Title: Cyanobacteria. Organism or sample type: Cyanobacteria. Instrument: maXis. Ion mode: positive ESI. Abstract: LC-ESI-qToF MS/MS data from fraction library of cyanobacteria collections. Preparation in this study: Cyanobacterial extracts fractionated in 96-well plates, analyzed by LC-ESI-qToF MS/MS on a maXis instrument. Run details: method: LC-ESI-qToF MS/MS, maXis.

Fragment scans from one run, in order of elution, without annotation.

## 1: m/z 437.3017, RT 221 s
349.206 100
435.239 74
248.168 59
320.909 59
298.196 58
138.094 56
253.155 56
415.695 56
273.095 55
279.082 55

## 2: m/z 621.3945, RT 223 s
408.911 100
331.981 98
602.285 96
234.894 93
331.213 91
198.069 89
546.814 86
260.235 84
411.181 84
226.116 82

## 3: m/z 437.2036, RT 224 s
435.260 100
434.244 71
192.100 64
410.739 62
276.065 59
367.182 59
274.128 58
140.110 57
255.103 56
319.190 56

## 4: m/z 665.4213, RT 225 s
507.273 100
314.162 79
281.080 74
391.285 73
147.081 70
215.128 68
308.024 68
467.654 68
353.154 65
146.118 62

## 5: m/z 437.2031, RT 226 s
435.258 100
417.245 93
349.700 91
171.146 80
268.181 80
324.164 80
289.031 78
389.165 78
195.081 77
221.134 77

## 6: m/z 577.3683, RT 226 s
437.191 100
532.227 88
419.222 83
136.967 81
361.152 81
343.141 80
237.088 77
490.173 75
395.396 74
191.083 73

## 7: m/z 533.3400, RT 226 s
237.150 100
316.104 88
279.917 68
375.189 66
495.708 66
362.659 64
137.088 61
287.096 61
310.034 61
361.163 61

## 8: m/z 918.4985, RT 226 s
249.125 100
250.129 17
437.186 16
295.200 15
301.163 15
352.141 14
561.318 13
520.900 12
883.373 12
251.129 12

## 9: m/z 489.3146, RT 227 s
290.063 100
420.180 97
403.192 91
288.919 89
406.684 86
134.101 80
154.947 79
190.091 73
221.128 73
303.025 73

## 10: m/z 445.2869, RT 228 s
407.162 100
110.116 88
443.249 84
131.123 79
328.845 79
310.139 78
344.654 75
443.288 74
288.095 71
340.672 71

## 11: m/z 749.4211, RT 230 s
639.344 100
657.356 50
658.363 37
640.354 32
510.318 29
217.065 18
621.342 18
243.043 15
492.308 14
263.151 13

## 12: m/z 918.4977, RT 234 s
249.123 100
250.122 32
267.175 24
226.951 23
313.012 20
638.336 19
231.129 19
227.143 18
470.226 18
269.117 17

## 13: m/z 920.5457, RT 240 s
249.122 100
267.165 21
231.113 17
301.156 15
849.233 14
185.132 14
789.993 14
330.200 14
226.956 12
905.469 12

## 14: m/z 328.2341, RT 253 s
277.187 100
312.153 93
203.107 91
247.118 86
105.074 81
137.060 80
244.215 80
225.015 77
308.134 75
252.948 70

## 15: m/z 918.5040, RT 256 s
249.123 100
250.125 47
560.300 29
675.144 29
789.990 25
328.217 23
294.209 22
195.142 22
805.497 20
164.055 20

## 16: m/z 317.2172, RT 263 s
315.225 100
299.198 64
235.097 43
277.221 42
315.200 33
121.098 30
265.914 27
149.151 26
315.268 26
133.107 23

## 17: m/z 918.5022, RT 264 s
249.124 100
297.161 34
256.145 17
790.981 17
731.951 16
231.115 16
841.864 16
451.964 15
572.554 15
572.287 15

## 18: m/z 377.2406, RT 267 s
235.131 100
290.186 48
236.136 20
333.171 17
223.131 14
375.210 14
315.164 13
331.190 12
291.187 11
289.177 10

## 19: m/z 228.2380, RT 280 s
158.154 100
201.161 79
167.087 50
183.082 45
197.100 45
213.079 44
158.959 42
172.085 42
184.118 41
160.157 39

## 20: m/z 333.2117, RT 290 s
246.160 100
207.100 41
287.161 26
247.159 19
278.154 13
292.232 9
205.121 8
206.129 8
165.089 7
245.151 7

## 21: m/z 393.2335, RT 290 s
235.130 100
236.133 16
289.176 11
347.182 7
205.085 6
331.156 5
149.023 4
237.135 4
391.210 4

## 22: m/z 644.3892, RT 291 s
333.205 100
334.208 31
308.108 22
287.161 21
246.160 18
393.227 17
355.187 17
331.157 16
357.161 16
315.194 11

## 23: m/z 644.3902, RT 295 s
333.204 100
287.163 19
334.207 18
207.100 16
315.193 16
206.126 9
133.062 6
121.024 5
316.198 5

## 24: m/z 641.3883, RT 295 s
333.205 100
207.099 25
287.161 16
334.206 15
315.192 14
331.156 9
235.128 6
349.171 5
316.197 5
247.133 4

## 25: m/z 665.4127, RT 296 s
355.186 100
337.178 28
229.078 27
357.144 27
357.189 20
356.187 18
309.140 12
341.173 10
182.106 10
210.813 10

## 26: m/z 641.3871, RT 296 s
333.203 100
207.099 39
334.208 29
315.192 25
287.161 17
206.128 13
349.167 12
247.130 12
133.061 7
331.163 7

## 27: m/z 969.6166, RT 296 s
349.169 100
331.157 64
350.176 33
641.379 30
291.130 26
367.179 20
211.066 19
332.156 19
229.080 19
600.382 17

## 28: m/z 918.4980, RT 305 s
249.124 100
250.127 36
353.169 19
393.192 18
357.155 17
749.805 16
867.356 16
783.342 15
789.994 15
373.181 15

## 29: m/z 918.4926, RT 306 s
249.123 100
250.129 37
545.121 21
479.679 20
281.153 18
409.208 18
497.313 18
275.190 17
467.215 17
369.182 16

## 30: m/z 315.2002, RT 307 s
135.052 100
273.084 95
218.074 93
235.092 93
135.083 91
202.212 88
167.040 86
313.209 86
105.031 84
287.133 82
